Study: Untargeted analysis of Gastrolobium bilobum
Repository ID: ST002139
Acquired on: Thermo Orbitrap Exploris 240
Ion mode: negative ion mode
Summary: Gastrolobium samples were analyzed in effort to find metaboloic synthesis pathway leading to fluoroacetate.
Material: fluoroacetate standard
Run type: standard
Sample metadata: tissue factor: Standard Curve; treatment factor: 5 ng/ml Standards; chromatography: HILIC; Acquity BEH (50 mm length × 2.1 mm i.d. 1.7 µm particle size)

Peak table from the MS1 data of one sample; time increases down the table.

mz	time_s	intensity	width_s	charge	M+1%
228.981	13	1.0e5	1	-	-
185.082	13	8.0e4	2	-	-
212.911	13	7.6e4	2	-	-
185.911	13	5.5e4	2	-	-
197.082	13	5.4e4	1	-	-
171.103	13	4.6e4	1	-	-
154.015	13	4.1e4	2	-	-
79.018	13	4.1e4	1	-	-
177.903	13	3.5e4	2	-	-
82.972	13	2.9e4	2	-	-
115.015	13	2.0e5	1	-	-
198.088	13	7.5e4	1	-	-
270.992	13	5.1e4	1	-	-
407.188	13	4.3e4	1	-	-
223.900	13	3.8e4	2	-	-
565.284	13	3.8e4	1	-	-
244.849	13	3.1e4	1	-	-
348.907	13	2.9e4	1	-	-
135.895	14	1.8e5	3	-	-
256.192	14	1.5e5	1	-	-
282.171	14	1.2e5	1	-	-
279.160	14	8.3e4	1	-	-
132.900	14	7.6e4	2	-	-
312.836	14	6.4e4	2	-	-
285.007	14	5.0e4	1	-	-
180.973	14	3.1e4	2	-	-
163.897	14	2.6e4	1	-	-
349.209	14	2.1e5	1	-	-
171.066	14	1.4e5	1	-	-
200.950	14	1.2e5	1	-	-
410.162	14	9.3e4	1	-	-
393.172	14	8.4e4	1	-	-
366.199	14	8.2e4	1	-	-
200.859	14	6.4e4	1	-	-
398.291	14	4.7e4	1	-	-
303.204	14	4.3e4	1	-	-
263.092	14	3.6e4	1	-	-
417.196	14	3.1e4	1	-	-
119.924	14	2.7e4	2	-	-
127.077	14	2.6e4	1	-	-
153.869	14	1.9e5	1	-	-
197.808	14	1.7e5	2	-	-
145.087	14	1.5e5	1	-	-
155.866	14	1.4e5	1	-	-
195.811	14	1.3e5	2	-	-
271.001	14	1.2e5	1	-	-
272.999	14	1.2e5	1	-	-
396.146	14	1.1e5	1	-	-
379.156	14	9.6e4	1	-	-
255.822	14	8.6e4	1	-	-
137.892	14	6.6e4	3	-	-
268.192	14	5.6e4	1	-	-
216.854	14	5.2e4	4	-	-
245.012	14	4.3e4	1	-	-
305.172	14	2.0e5	1	-	-
215.129	14	1.9e5	1	-	-
276.182	14	1.4e5	1	-	-
278.153	14	1.1e5	1	-	-
312.159	14	1.1e5	1	-	-
310.164	14	1.0e5	1	-	-
171.831	14	8.3e4	2	-	-
245.895	14	3.0e4	1	-	-
478.302	14	2.9e4	1	-	-
162.987	14	2.8e4	1	-	-
169.087	14	2.5e4	1	-	-
322.187	14	2.0e5	1	-	-
342.101	14	1.8e5	1	1	14
214.965	14	1.7e5	1	-	-
167.837	14	1.2e5	1	-	-
157.051	14	9.0e4	1	-	-
613.306	14	8.7e4	1	-	-
409.223	14	8.0e4	1	-	-
395.204	14	7.5e4	1	-	-
341.202	14	5.5e4	1	-	-
314.156	14	4.4e4	0	-	-
290.088	14	3.7e4	1	-	-
239.092	14	3.6e4	1	-	-
169.051	14	2.8e4	1	-	-
207.919	14	2.7e4	1	-	-
341.270	14	7.2e4	1	-	-
306.192	14	5.7e4	1	-	-
369.065	14	5.4e4	1	-	-
267.124	14	5.1e4	1	-	-
197.963	14	4.7e4	2	-	-
271.082	14	4.5e4	1	-	-
378.213	14	3.5e4	1	-	-
157.087	14	3.4e4	1	-	-
256.976	14	3.0e4	1	-	-
328.086	14	1.6e5	1	-	-
264.137	14	1.4e5	1	-	-
353.160	14	1.3e5	1	-	-
296.148	14	1.1e5	1	-	-
381.192	14	7.4e4	1	-	-
207.139	14	5.3e4	1	-	-
462.307	14	4.7e4	1	-	-
374.179	14	4.6e4	1	-	-
113.061	14	3.7e4	1	-	-
203.092	14	3.3e4	1	-	-
389.230	14	2.6e4	1	-	-
275.150	15	2.4e5	1	-	-
179.035	15	2.1e5	1	-	-
131.071	15	1.6e5	1	-	-
240.161	15	1.4e5	1	-	-
251.096	15	1.2e5	1	-	-
367.176	15	1.2e5	1	-	-
230.997	15	5.2e4	1	-	-
381.210	15	5.0e4	1	-	-
183.066	15	3.7e4	2	-	-
319.231	15	3.4e4	1	-	-
271.119	15	3.3e4	1	-	-
339.145	15	2.2e5	1	1	22
291.200	15	1.7e5	1	-	-
257.140	15	1.1e5	1	-	-
305.216	15	9.1e4	1	-	-
519.051	15	7.2e4	1	-	-
175.061	15	6.9e4	1	-	-
517.054	15	6.7e4	1	-	-
273.134	15	6.3e4	1	-	-
357.156	15	5.8e4	1	-	-
259.119	15	5.4e4	1	-	-
341.161	15	3.7e4	1	-	-
306.119	15	3.4e4	1	-	-
301.129	15	3.2e4	1	-	-
203.074	15	3.1e4	3	-	-
249.942	15	3.0e4	2	-	-
236.831	15	2.6e4	1	-	-
165.019	15	2.1e5	1	-	-
277.184	15	1.9e5	1	-	-
343.140	15	1.9e5	1	-	-
188.104	15	1.2e5	1	-	-
209.082	15	1.2e5	0	-	-
241.144	15	1.1e5	1	-	-
213.113	15	1.1e5	1	-	-
226.145	15	9.8e4	1	-	-
231.160	15	9.6e4	1	-	-
277.140	15	8.2e4	0	-	-
327.145	15	7.8e4	1	-	-
299.113	15	7.3e4	1	-	-
227.129	15	7.1e4	2	-	-
271.155	15	6.9e4	1	-	-
213.077	15	6.9e4	2	-	-
436.230	15	6.4e4	1	-	-
337.164	15	4.5e4	1	-	-
425.218	15	4.1e4	1	-	-
243.087	15	4.0e4	1	-	-
185.045	15	3.9e4	1	-	-
264.120	15	3.9e4	1	-	-
367.140	15	3.9e4	1	-	-
112.999	15	3.5e4	1	-	-
285.171	15	2.9e4	1	-	-
159.066	15	2.3e5	1	-	-
427.234	15	2.1e5	1	-	-
243.124	15	2.0e5	1	1	16
227.093	15	2.0e5	1	-	-
129.019	15	1.9e5	1	-	-
297.098	15	1.9e5	1	-	-
200.129	15	1.6e5	1	-	-
237.077	15	1.1e5	1	-	-
229.108	15	1.1e5	1	-	-
455.265	15	9.8e4	1	-	-
199.097	15	9.6e4	1	-	-
334.130	15	9.1e4	1	-	-
114.031	15	9.0e4	1	-	-
201.077	15	5.2e4	1	-	-
349.198	15	4.9e4	1	-	-
409.190	15	4.7e4	1	-	-
229.072	15	4.7e4	1	-	-
217.108	15	4.0e4	1	-	-
245.140	15	3.8e4	1	-	-
185.947	15	3.1e4	3	-	-
301.166	15	2.9e4	1	-	-
369.121	15	2.3e5	1	-	-
229.937	15	2.3e5	3	-	-
323.116	15	2.1e5	1	-	-
301.134	15	1.8e5	1	-	-
385.187	15	1.7e5	1	-	-
335.182	15	1.3e5	1	-	-
340.105	15	1.0e5	1	-	-
442.062	15	1.0e5	1	-	-
215.092	15	9.4e4	1	-	-
199.007	15	9.1e4	1	-	-
186.113	15	9.0e4	1	-	-
413.218	15	8.7e4	1	-	-
469.281	15	7.2e4	1	-	-
399.202	15	6.5e4	1	-	-
199.061	15	5.9e4	1	-	-
207.012	15	4.6e4	1	-	-
483.296	15	4.3e4	1	-	-
419.118	15	4.2e4	1	-	-
217.144	15	4.2e4	1	-	-
273.098	15	3.2e4	1	-	-
132.992	15	3.1e4	1	-	-
189.041	15	2.9e4	1	-	-
145.051	15	2.7e4	2	-	-
270.171	15	2.7e4	1	-	-
338.157	15	2.5e5	1	-	-
71.014	15	2.0e5	0	-	-
321.167	15	1.9e5	1	-	-
447.189	15	1.1e5	1	-	-
259.816	15	9.2e4	1	-	-
79.958	15	8.0e4	0	-	-
82.954	15	7.8e4	1	-	-
79.956	15	4.6e4	1	-	-
155.071	15	3.8e4	2	-	-
162.987	15	2.5e4	1	-	-
261.078	15	2.4e5	1	-	-
257.819	15	2.2e5	1	-	-
195.811	15	2.0e5	1	-	-
255.822	15	1.9e5	2	-	-
409.170	15	1.7e5	1	-	-
199.805	15	1.5e5	1	-	-
256.086	15	1.1e5	1	-	-
287.084	15	7.1e4	1	-	-
258.171	15	5.6e4	1	-	-
222.830	15	5.3e4	1	-	-
251.049	15	4.3e4	1	-	-
250.920	15	3.3e4	1	-	-
162.978	15	2.6e4	2	-	-
203.075	15	2.4e4	3	-	-
216.877	16	1.9e5	1	-	-
435.188	16	1.4e5	1	-	-
314.139	16	9.2e4	1	-	-
68.014	16	5.6e4	10	-	-
212.885	16	4.8e4	1	-	-
233.903	16	4.5e4	1	-	-
224.827	16	4.2e4	1	-	-
203.937	16	3.4e4	6	-	-
363.876	16	3.2e4	1	-	-
265.912	16	1.5e5	1	-	-
249.922	16	1.3e5	1	-	-
255.932	16	1.2e5	1	-	-
221.875	16	9.7e4	1	-	-
233.936	16	8.4e4	3	-	-
198.851	16	6.3e4	2	-	-
247.892	16	6.3e4	1	-	-
224.909	16	5.7e4	1	-	-
191.855	16	5.4e4	1	-	-
246.927	16	5.2e4	2	-	-
281.038	16	5.1e4	1	-	-
159.887	16	4.3e4	2	-	-
161.046	16	3.4e4	6	-	-
140.986	16	2.8e4	4	-	-
157.931	16	2.6e4	3	-	-
263.136	16	1.9e5	1	-	-
280.126	16	1.6e5	1	-	-
194.856	16	1.5e5	2	-	-
162.839	16	8.2e4	1	-	-
223.872	16	5.9e4	2	-	-
240.902	16	4.2e4	1	-	-
244.897	16	3.2e4	1	-	-
63.993	16	3.1e4	4	-	-
190.888	16	2.4e4	1	-	-
183.037	16	2.0e5	1	-	-
231.943	16	2.0e5	2	-	-
304.086	16	1.0e5	1	-	-
455.138	16	7.8e4	2	-	-
160.842	16	6.6e4	1	-	-
204.932	16	6.0e4	3	-	-
88.004	16	5.5e4	2	-	-
218.876	16	4.7e4	1	-	-
332.104	16	4.4e4	1	-	-
148.970	16	3.9e4	1	-	-
226.909	16	3.9e4	1	-	-
317.830	16	3.1e4	2	-	-
209.919	16	3.0e4	2	-	-
300.920	16	2.8e4	6	-	-
235.954	16	1.1e5	2	-	-
175.981	16	6.4e4	2	-	-
289.902	16	5.0e4	1	-	-
236.953	16	3.7e4	2	-	-
234.034	16	2.5e4	2	-	-
316.921	16	6.5e4	1	-	-
223.900	16	4.3e4	2	-	-
165.023	16	4.0e4	5	-	-
313.931	16	3.1e4	1	-	-
207.919	16	5.4e4	2	-	-
208.935	16	4.2e4	2	-	-
323.182	16	4.1e4	1	-	-
79.018	16	4.0e4	3	-	-
346.114	16	3.4e4	2	-	-
319.095	16	2.6e4	2	-	-
118.016	16	2.5e4	1	-	-
121.039	16	2.5e4	1	-	-
316.739	16	2.5e4	3	-	-
195.906	17	4.7e4	1	-	-
183.992	17	4.5e4	8	-	-
80.002	17	4.0e4	4	-	-
206.922	17	2.7e4	2	-	-
194.906	17	2.0e5	5	-	-
196.853	17	1.6e5	2	-	-
119.947	17	1.5e5	5	-	-
171.012	17	9.1e4	2	-	-
173.829	17	6.3e4	2	-	-
216.880	17	5.0e4	1	-	-
201.906	17	2.4e5	14	-	-
132.868	17	2.4e5	2	-	-
171.832	17	2.3e5	2	-	-
134.865	17	1.8e5	2	-	-
129.936	17	9.1e4	6	-	-
136.863	17	7.8e4	2	-	-
155.874	17	4.4e4	2	-	-
286.884	17	4.0e4	3	-	-
192.841	17	2.6e4	1	-	-
160.936	17	2.5e4	1	-	-
102.957	17	7.8e4	4	-	-
202.906	17	3.1e4	5	-	-
216.854	17	1.3e5	3	-	-
128.929	17	6.2e4	6	-	-
166.062	17	4.0e4	1	-	-
294.831	17	3.9e4	2	-	-
154.869	17	3.8e4	1	-	-
217.854	17	2.7e4	3	-	-
212.911	18	2.4e5	5	-	-
284.841	18	4.8e4	3	-	-
158.975	18	3.8e4	4	-	-
332.007	18	2.5e4	2	-	-
348.907	18	1.1e5	3	-	-
329.124	18	1.1e5	1	-	-
313.836	18	9.0e4	2	-	-
244.849	18	7.7e4	3	-	-
257.857	18	6.4e4	4	-	-
273.891	18	5.1e4	4	-	-
330.847	18	3.8e4	3	-	-
174.887	18	3.8e4	3	-	-
118.927	18	3.2e4	5	-	-
255.087	18	3.1e4	2	-	-
302.807	18	2.8e4	1	-	-
200.859	18	1.3e5	3	-	-
314.879	18	5.2e4	8	-	-
114.934	18	5.1e4	2	-	-
262.908	18	4.6e4	4	-	-
338.879	18	4.4e4	2	-	-
185.911	18	1.7e5	6	-	-
117.056	18	1.3e5	1	-	-
216.981	18	8.0e4	1	-	-
230.901	18	5.9e4	6	-	-
180.973	18	5.7e4	5	-	-
185.043	18	4.4e4	1	-	-
272.883	18	3.8e4	4	-	-
356.160	18	3.2e4	4	-	-
238.932	18	2.5e4	3	-	-
248.960	18	5.1e4	5	-	-
209.093	18	4.0e4	1	-	-
201.859	18	4.0e4	3	-	-
244.044	18	3.6e4	2	-	-
399.844	18	3.2e4	3	-	-
360.002	18	2.9e4	4	-	-
325.844	18	2.7e4	1	-	-
102.932	18	1.8e5	47	-	-
159.066	18	1.6e5	1	-	-
219.872	18	4.7e4	2	-	-
280.898	18	4.0e4	4	-	-
119.924	18	3.9e4	4	-	-
310.842	18	3.2e4	4	-	-
241.989	18	2.7e4	1	-	-
203.074	18	2.4e4	5	-	-
157.901	18	1.4e5	4	-	-
258.992	18	1.1e5	1	-	-
227.054	18	6.5e4	6	-	-
328.850	18	6.0e4	3	-	-
227.907	18	3.5e4	7	-	-
314.835	18	3.2e4	2	-	-
188.950	18	3.0e4	4	-	-
135.895	19	1.7e5	16	-	-
97.066	19	3.8e4	2	-	-
349.908	19	3.2e4	2	-	-
184.916	19	3.1e4	4	-	-
236.961	19	6.5e4	2	-	-
328.810	19	5.0e4	3	-	-
202.882	19	4.1e4	2	-	-
83.931	19	2.8e4	4	-	-
157.863	19	2.6e4	4	-	-
150.890	19	4.7e4	3	-	-
132.992	19	3.9e4	4	-	-
325.184	19	2.3e5	4	-	-
242.960	19	8.0e4	1	-	-
396.146	19	3.6e4	4	-	-
104.954	19	3.0e4	4	-	-
442.937	19	2.8e4	2	-	-
134.047	19	3.4e4	9	-	-
255.129	19	8.3e4	3	-	-
144.916	19	4.0e4	2	-	-
223.908	19	3.1e4	5	-	-
272.187	19	2.5e4	2	-	-
137.036	19	2.2e5	3	1	11
383.190	19	1.1e5	4	-	-
326.188	19	5.4e4	4	-	-
289.890	19	3.6e4	3	-	-
355.158	20	1.0e5	4	-	-
339.200	20	6.0e4	3	-	-
236.830	20	4.2e4	1	-	-
379.156	20	2.7e4	2	-	-
101.931	20	2.5e4	4	-	-
335.892	20	2.4e4	1	-	-
156.018	20	2.4e4	6	-	-
318.124	20	3.8e4	3	-	-
237.077	20	3.8e4	2	-	-
245.875	20	3.2e4	6	-	-
297.153	20	1.4e5	3	-	-
244.976	20	2.4e4	2	-	-
